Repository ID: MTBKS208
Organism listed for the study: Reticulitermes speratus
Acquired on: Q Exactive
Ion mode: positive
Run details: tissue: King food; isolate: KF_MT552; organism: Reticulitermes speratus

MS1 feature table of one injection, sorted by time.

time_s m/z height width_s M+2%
3049 304.180 7.8e4 16 -
3054 251.981 4.2e4 39 -
3054 239.128 4.2e4 36 -
3063 251.128 5.4e4 79 -
3066 287.235 7.1e4 11 -
3071 282.221 1.4e5 1302 -
3072 304.298 8.0e4 16 -
3076 304.200 7.6e4 7 -
3076 287.200 4.1e4 27 -
3078 304.303 9.9e4 21 -
3078 287.208 8.0e4 47 -
3079 359.987 6.3e4 277 -
3083 304.191 1.7e5 16 -
3083 304.311 1.2e5 19 -
3083 231.159 4.8e4 354 -
3083 287.171 4.6e4 29 -
3085 304.282 7.1e4 100 -
3087 304.317 5.1e4 39 -
3090 304.298 1.5e5 12 -
3091 304.186 1.1e5 19 -
3094 287.235 7.3e4 22 -
3099 304.195 1.2e5 17 -
3104 570.458 4.5e4 56 -
3105 287.238 8.3e4 37 -
3105 416.373 6.1e4 41 -
3109 304.292 5.4e4 12 -
3111 304.307 1.4e5 40 -
3114 251.164 4.5e4 82 -
3115 304.199 1.1e5 21 -
3126 304.225 1.0e5 54 -
3126 287.200 4.8e4 23 -
3128 304.303 1.4e5 37 -
3128 569.906 4.4e4 38 -
3129 304.294 7.9e4 54 -
3131 555.854 9.0e4 35 -
3134 287.243 4.2e4 10 -
3136 304.189 1.6e5 37 -
3138 304.307 1.3e5 11 -
3138 336.105 5.4e4 227 -
3139 287.200 4.2e4 49 -
3140 287.238 8.6e4 27 -
3142 399.347 8.5e4 330 -
3142 702.537 4.0e4 94 -
3149 244.191 6.2e4 264 -
3149 273.185 5.4e4 375 -
3155 304.182 7.3e4 9 -
3163 526.432 4.5e4 44 -
3170 422.290 4.7e4 98 -
3171 304.199 8.0e4 34 -
3174 304.287 5.9e4 17 -
3179 287.208 8.1e4 23 -
3179 283.263 4.4e4 28 -
3180 235.190 9.1e4 689 -
3180 374.327 4.0e4 26 -
3182 237.112 5.9e4 13 -
3183 287.235 6.6e4 23 -
3183 418.048 4.1e4 110 -
3185 304.188 1.2e5 14 -
3189 304.179 9.1e4 36 -
3193 304.282 7.1e4 28 -
3198 287.205 1.1e5 1034 -
3199 287.171 4.3e4 45 -
3201 304.193 1.7e5 62 -
3205 245.175 6.2e4 624 -
3208 304.199 1.6e5 11 -
3208 304.293 6.2e4 13 -
3208 287.177 4.2e4 17 -
3209 416.050 6.4e4 414 -
3211 304.300 1.2e5 33 -
3212 303.218 6.3e4 755 -
3216 304.263 1.8e5 24 -
3223 274.274 6.1e4 248 -
3223 350.327 4.5e4 248 -
3225 223.097 1.3e5 1945 -
3225 252.217 5.9e4 298 -
3226 304.311 1.5e5 16 -
3226 304.225 9.2e4 41 -
3239 304.187 1.6e5 10 -
3239 287.274 4.5e4 24 -
3239 287.165 4.3e4 25 -
3239 304.287 4.0e4 17 -
3244 287.208 7.4e4 20 -
3248 304.293 7.2e4 13 -
3256 304.312 7.0e4 26 -
3264 338.342 1.1e5 532 -
3264 282.279 4.3e4 34 -
3268 304.305 1.8e5 75 -
3270 287.235 5.8e4 38 -
3270 271.227 5.4e4 277 -
3273 614.484 4.4e4 16 -
3278 287.238 9.5e4 89 -
3278 249.206 7.4e4 347 -
3278 287.200 4.6e4 49 -
3279 304.225 9.4e4 46 -
3281 304.179 7.4e4 61 -
3282 246.170 6.1e4 223 -
3282 287.273 4.0e4 40 -
3286 304.323 4.1e4 16 -
3287 555.854 1.3e5 6 -
3295 304.188 1.7e5 60 -
3295 287.167 4.6e4 51 -
3295 835.240 4.2e4 91 -
3300 304.299 1.0e5 20 -
3305 304.287 4.6e4 28 -
3308 331.002 1.5e5 1431 -
3308 527.859 5.0e4 25 -
3310 260.056 5.0e4 27 -
3313 260.034 5.2e4 53 -
3315 555.854 1.5e5 25 -
3328 304.197 1.1e5 19 -
3331 304.316 5.6e4 21 -
3334 482.405 5.5e4 75 -
3337 239.143 9.2e4 167 -
3343 304.298 1.3e5 24 -
3343 287.200 4.3e4 11 -
3354 304.292 5.6e4 43 -
3354 241.216 5.2e4 44 -
3355 263.053 4.8e4 44 -
3365 251.149 1.1e5 760 -
3367 304.199 1.2e5 34 -
3371 304.307 1.6e5 77 -
3372 287.200 4.2e4 45 -
3375 304.322 4.4e4 10 -
3377 287.171 4.0e4 85 -
3379 304.298 1.2e5 18 -
3380 555.854 9.5e4 15 -
3384 304.282 6.4e4 111 -
3384 336.238 5.0e4 92 -
3396 304.198 1.4e5 25 -
3402 304.292 5.4e4 13 -
3404 304.186 1.0e5 6 -
3404 236.113 7.7e4 70 -
3404 236.173 4.0e4 95 -
3409 327.078 1.4e5 612 -
3409 305.232 8.8e4 562 -
3409 447.347 4.9e4 56 -
3409 276.121 4.5e4 102 -
3411 304.312 1.0e5 39 -
3411 304.298 8.4e4 13 -
3411 229.143 4.9e4 723 -
3411 255.195 4.4e4 40 -
3412 264.145 6.1e4 190 -
3414 555.854 9.5e4 26 -
3414 263.053 4.5e4 12 -
3421 228.196 7.0e4 625 -
3421 304.183 6.5e4 9 -
3421 420.989 5.9e4 235 -
3421 304.318 4.5e4 42 -
3423 287.208 8.8e4 46 -
3424 297.082 4.7e4 9 -
3426 304.287 5.3e4 74 -
3428 241.204 4.3e4 14 -
3430 304.312 6.5e4 10 -
3431 304.194 1.5e5 13 -
3431 273.206 4.1e4 31 -
3433 287.200 4.8e4 26 -
3443 304.185 1.4e5 10 -
3443 550.218 4.3e4 27 -
3446 287.235 6.5e4 48 -
3446 344.034 4.0e4 56 -
3450 304.322 4.0e4 26 -
3455 304.298 1.1e5 8 -
3455 281.100 5.0e4 210 -
3458 572.908 6.0e4 155 -
3460 304.179 7.0e4 26 -
3462 304.190 1.6e5 17 -
3462 304.313 1.0e5 7 -
3462 287.168 4.6e4 22 -
3467 304.263 1.9e5 19 -
3467 287.200 4.6e4 16 -
3469 304.307 1.4e5 12 -
3469 304.293 9.2e4 17 -
3471 304.185 8.2e4 14 -
3474 415.176 9.7e4 275 -
3488 304.307 1.5e5 16 -
3490 531.872 4.1e4 85 -
3490 631.963 4.0e4 32 -
3491 287.238 9.5e4 257 -
3491 321.206 7.3e4 215 -
3491 305.236 7.3e4 238 -
3491 287.243 4.8e4 12 -
3491 528.874 4.1e4 86 -
3491 363.173 4.0e4 20 -
3493 304.302 1.5e5 21 -
3499 267.159 4.1e4 33 -
3503 304.313 1.1e5 33 -
3505 304.194 1.6e5 44 -
3507 304.189 1.4e5 42 -
3509 263.050 7.4e4 208 -
3514 575.905 8.4e4 98 -
3516 304.297 1.5e5 8 -
3519 340.063 9.6e4 181 -
3519 511.847 5.0e4 134 -
3519 287.167 4.1e4 42 -
3524 253.034 5.4e4 147 -
3526 530.870 2.1e5 181 -
3526 378.978 7.5e4 178 -
3526 241.204 6.1e4 17 -
3526 472.841 4.9e4 17 -
3528 304.308 1.6e5 19 -
3528 226.180 4.4e4 8 -
3528 394.353 4.4e4 117 -
3528 487.872 4.1e4 58 -
3528 287.172 4.0e4 33 -
3531 244.019 4.0e4 28 -
3534 332.279 5.9e4 90 -
3536 287.208 7.2e4 28 -
3536 272.065 5.0e4 55 -
3538 251.037 1.4e5 376 -
3538 354.115 1.2e5 276 -
3538 484.898 4.3e4 56 -
3540 527.859 7.1e4 22 -
3540 438.379 5.2e4 53 -
3540 468.846 4.5e4 37 -
3540 354.897 4.3e4 71 -
3542 304.316 5.7e4 11 -
3542 511.872 4.7e4 29 -
3544 569.906 1.3e5 74 -
3544 427.815 4.2e4 47 -
3546 304.225 1.2e5 282 -
3546 470.845 1.0e5 112 -
3546 530.902 9.9e4 37 -
3546 555.854 9.6e4 18 -
3546 379.013 9.0e4 118 -
3546 304.200 8.6e4 16 -
3546 256.087 5.5e4 218 -
3547 554.869 1.1e5 47 -
3547 263.054 4.5e4 21 -
3553 395.142 4.3e4 41 -
3554 220.039 1.4e5 279 -
3554 285.154 8.2e4 262 -
3554 269.211 7.3e4 354 -
3554 388.342 6.3e4 66 -
3554 412.178 4.6e4 55 -
3554 447.347 4.4e4 108 -
3554 393.066 4.0e4 98 -
3558 304.308 1.0e5 12 -
3558 306.190 5.1e4 230 -
3558 451.815 4.2e4 47 -
3560 270.068 1.3e5 310 -
3560 304.186 1.0e5 17 -
3560 304.313 9.6e4 17 -
3560 531.853 9.5e4 58 -
3560 634.960 4.4e4 71 -
3563 304.193 1.3e5 17 -
3565 633.958 1.4e5 101 -
3565 304.282 5.6e4 69 -
3567 304.277 9.8e4 330 -
3567 295.152 5.9e4 152 -
3567 309.203 5.8e4 172 -
3567 287.200 4.8e4 74 -
3568 372.126 1.3e5 274 -
3568 304.297 9.2e4 13 -
3572 330.264 4.8e4 9 -
